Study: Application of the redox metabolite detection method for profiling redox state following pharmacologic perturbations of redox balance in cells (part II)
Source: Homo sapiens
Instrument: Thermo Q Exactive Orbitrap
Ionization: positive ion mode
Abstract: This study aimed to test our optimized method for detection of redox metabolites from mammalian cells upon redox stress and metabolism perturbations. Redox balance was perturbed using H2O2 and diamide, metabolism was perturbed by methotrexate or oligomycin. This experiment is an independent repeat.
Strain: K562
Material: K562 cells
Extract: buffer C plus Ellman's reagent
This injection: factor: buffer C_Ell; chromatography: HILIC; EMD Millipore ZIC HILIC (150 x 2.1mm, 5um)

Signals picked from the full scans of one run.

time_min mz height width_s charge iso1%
8.54 444.056 1.3e6 13 - -
8.54 208.045 1.2e6 13 - -
8.54 285.046 1.1e6 13 - -
8.54 177.043 1.1e6 11 - -
8.54 342.043 1.1e6 9 - -
8.58 212.095 5.1e7 15 1 7
8.58 383.115 5.5e6 11 - -
8.58 74.060 5.5e6 6 1 4
8.58 184.073 5.4e6 13 1 7
8.58 114.055 3.4e6 13 1 5
8.58 176.091 2.8e6 24 - -
8.58 375.198 1.8e6 13 - -
8.58 244.078 1.7e6 11 1 8
8.58 263.073 1.6e6 17 - -
8.58 202.068 1.3e6 13 - -
8.61 120.065 8.5e7 9 1 4
8.61 203.052 7.0e7 11 1 7
8.61 102.055 1.3e7 9 1 3
8.61 232.042 5.8e6 15 1 8
8.61 229.079 4.5e6 11 - -
8.61 125.076 1.7e6 9 - -
8.61 310.112 1.6e6 13 1 11
8.61 219.133 1.5e6 9 - -
8.61 391.101 1.4e6 11 - -
8.61 214.032 1.3e6 19 - -
8.61 332.094 1.2e6 9 - -
8.65 132.077 4.5e8 6 - -
8.65 156.076 1.2e8 9 1 7
8.65 146.165 1.2e7 49 1 10
8.65 110.071 7.9e6 9 - -
8.65 441.162 7.0e6 11 1 21
8.65 165.088 4.8e6 9 - -
8.65 129.138 1.5e6 39 - -
8.65 157.074 1.5e6 9 - -
8.65 178.058 1.3e6 11 - -
8.68 258.109 2.0e8 17 1 8
8.72 114.066 1.0e7 9 - -
8.72 280.091 6.0e6 15 1 12
8.72 132.116 2.9e6 17 - -
8.75 389.178 9.3e6 11 1 12
8.75 132.086 2.4e6 17 - -
8.75 515.212 1.3e6 9 - -
8.79 132.076 1.6e9 11 1 4
8.79 263.145 4.8e7 13 1 9
8.79 90.055 4.0e7 17 1 3
8.79 133.073 1.6e7 17 1 5
8.79 114.066 1.2e7 13 1 5
8.79 115.050 1.7e6 17 - -
8.79 343.164 1.5e6 19 - -
8.79 72.055 1.2e6 15 - -
8.79 264.142 1.1e6 11 - -
8.86 132.084 2.8e6 17 - -
8.86 132.093 1.5e6 13 - -
8.86 132.058 1.3e6 17 - -
8.90 133.068 4.8e6 15 1 15
8.90 86.060 3.7e6 17 - -
8.90 132.035 2.4e6 9 - -
8.93 129.066 2.6e7 13 1 5
8.93 141.999 5.0e6 17 - -
8.93 355.067 4.2e6 15 1 16
8.93 230.095 3.2e6 11 1 14
8.93 309.128 1.2e6 11 - -
8.97 156.076 7.7e7 15 1 7
8.97 132.066 6.0e7 9 - -
8.97 203.052 1.7e7 9 1 6
8.97 301.126 6.6e6 11 - -
8.97 110.071 5.5e6 11 1 7
8.97 165.088 3.8e6 13 - -
8.97 297.056 3.0e6 11 - -
8.97 232.042 1.7e6 9 - -
8.97 123.988 1.6e6 17 - -
8.97 194.102 1.5e6 13 - -
8.97 298.115 1.3e6 9 - -
8.97 176.091 1.2e6 13 - -
9.01 170.057 1.0e8 11 1 4
9.01 339.107 1.1e7 11 1 9
9.01 348.069 5.7e6 11 1 13
9.01 325.126 3.5e6 11 1 10
9.01 192.039 1.9e6 11 - -
9.01 192.050 1.1e6 43 - -
9.04 229.118 1.8e7 11 1 10
9.04 398.167 3.1e6 9 1 15
9.04 101.071 1.8e6 9 - -
9.04 72.081 1.3e6 13 - -
9.08 147.076 3.8e8 9 - -
9.08 146.092 7.3e6 13 - -
9.08 110.027 5.8e6 9 - -
9.08 316.126 2.8e6 9 - -
9.11 664.115 3.7e7 13 1 25
9.11 84.044 2.2e7 17 - -
9.11 169.058 2.6e6 13 - -
9.11 542.068 1.6e6 13 1 22
9.11 309.047 1.5e6 15 - -
9.11 130.054 1.5e6 6 - -
9.11 136.061 1.1e6 13 - -
9.11 73.790 1.1e6 13 - -
9.15 332.561 1.2e7 11 2 26
9.15 123.055 4.6e6 15 1 9
9.15 147.082 2.6e6 17 - -
9.15 130.054 2.4e6 17 - -
9.15 455.116 1.1e6 9 - -
9.18 130.050 3.9e8 17 1 5
9.18 101.071 6.2e6 15 1 7
9.18 148.073 3.7e6 17 1 9
9.18 149.080 3.0e6 19 - -
9.18 102.055 1.5e6 17 - -
9.18 522.119 1.3e6 6 - -
9.18 171.076 1.3e6 15 - -
9.22 147.083 2.9e6 17 - -
9.22 130.056 2.4e6 9 - -
9.26 148.079 2.8e7 19 - -
9.26 130.044 2.6e6 19 - -
9.29 126.022 1.2e8 15 1 2
9.29 251.036 1.0e7 13 1 3
9.29 501.065 1.8e6 13 - -
9.29 508.104 1.7e6 11 1 16
9.29 130.055 1.6e6 9 - -
9.29 376.051 1.1e6 13 - -
9.33 90.055 2.8e7 6 - -
9.33 116.034 8.1e6 9 1 5
9.33 361.182 4.5e6 15 1 16
9.33 773.075 1.4e6 15 1 21
9.33 473.119 1.3e6 13 - -
9.33 626.079 1.1e6 15 - -
9.36 133.061 1.2e8 13 1 4
9.36 87.055 1.1e7 11 1 3
9.36 74.024 1.2e6 13 - -
9.40 90.055 5.1e7 9 1 3
9.40 104.070 1.8e7 6 - -
9.40 155.042 2.0e6 17 - -
9.43 177.039 3.2e7 17 1 7
9.43 141.018 7.4e6 17 1 8
9.43 194.066 3.5e6 17 - -
9.43 148.004 1.8e6 19 - -
9.43 95.013 1.6e6 17 - -
9.43 523.047 1.3e6 17 - -
9.43 398.032 1.1e6 17 - -
9.47 333.085 1.0e8 17 1 11
9.47 199.021 1.3e7 9 1 6
9.47 227.113 1.1e7 11 1 10
9.47 87.044 5.8e6 9 1 5
9.47 86.060 5.2e6 11 - -
9.47 129.018 3.9e6 17 - -
9.47 118.086 3.5e6 19 - -
9.47 537.041 1.5e6 17 1 25
9.47 105.074 1.2e6 13 - -
9.50 355.067 4.0e6 9 1 13
9.50 74.096 3.6e6 34 - -
9.54 399.143 5.0e7 11 1 16
9.54 298.096 3.0e6 11 1 12
9.54 250.093 1.4e6 11 - -
9.58 106.050 7.4e6 13 - -
9.61 76.039 3.4e6 13 - -
9.61 216.063 3.3e6 15 - -
9.61 124.087 1.4e6 308 - -
9.61 399.129 1.3e6 9 - -
9.61 516.151 1.2e6 17 - -
9.65 184.005 2.9e6 11 - -
9.65 389.120 2.6e6 15 - -
9.65 427.105 2.0e6 17 - -
9.65 98.984 1.8e6 9 - -
9.68 184.073 2.0e9 17 1 5
9.68 367.138 3.5e8 15 1 10
9.68 550.205 1.2e7 11 1 19
9.68 185.070 6.7e6 15 - -
9.68 125.000 6.7e6 17 - -
9.68 339.107 6.1e6 15 1 11
9.68 84.044 5.7e6 9 - -
9.68 156.042 1.8e6 13 - -
9.68 395.160 1.6e6 19 - -
9.68 86.096 1.5e6 15 - -
9.68 733.269 1.4e6 11 - -
9.72 148.060 1.4e8 13 1 6
9.72 130.050 3.2e7 13 - -
9.72 184.082 9.4e6 15 - -
9.72 206.055 5.5e6 19 - -
9.72 102.055 5.4e6 11 - -
9.72 184.139 3.4e6 13 - -
9.72 184.086 3.3e6 13 - -
9.75 184.070 2.6e7 9 - -
9.75 184.062 4.4e6 17 - -
9.75 176.055 3.8e6 11 - -
9.75 134.044 1.7e6 9 - -
9.75 158.045 1.3e6 13 - -
9.79 176.103 3.7e6 13 1 7
9.79 184.008 2.4e6 11 - -
9.79 184.049 1.2e6 6 - -
9.83 159.076 3.1e6 17 - -
9.83 710.116 1.2e6 13 - -
9.86 688.133 1.3e7 15 1 28
9.90 162.076 1.2e6 13 - -
9.93 505.068 1.7e8 13 1 20
9.93 134.045 1.0e7 11 1 4
9.93 262.050 5.7e6 52 - -
9.93 306.074 5.0e6 13 1 7
9.93 184.065 4.4e6 17 - -
9.93 527.051 2.6e6 13 1 19
9.93 88.039 1.8e6 11 - -
9.93 116.034 1.1e6 11 - -
9.97 173.021 1.6e6 13 - -
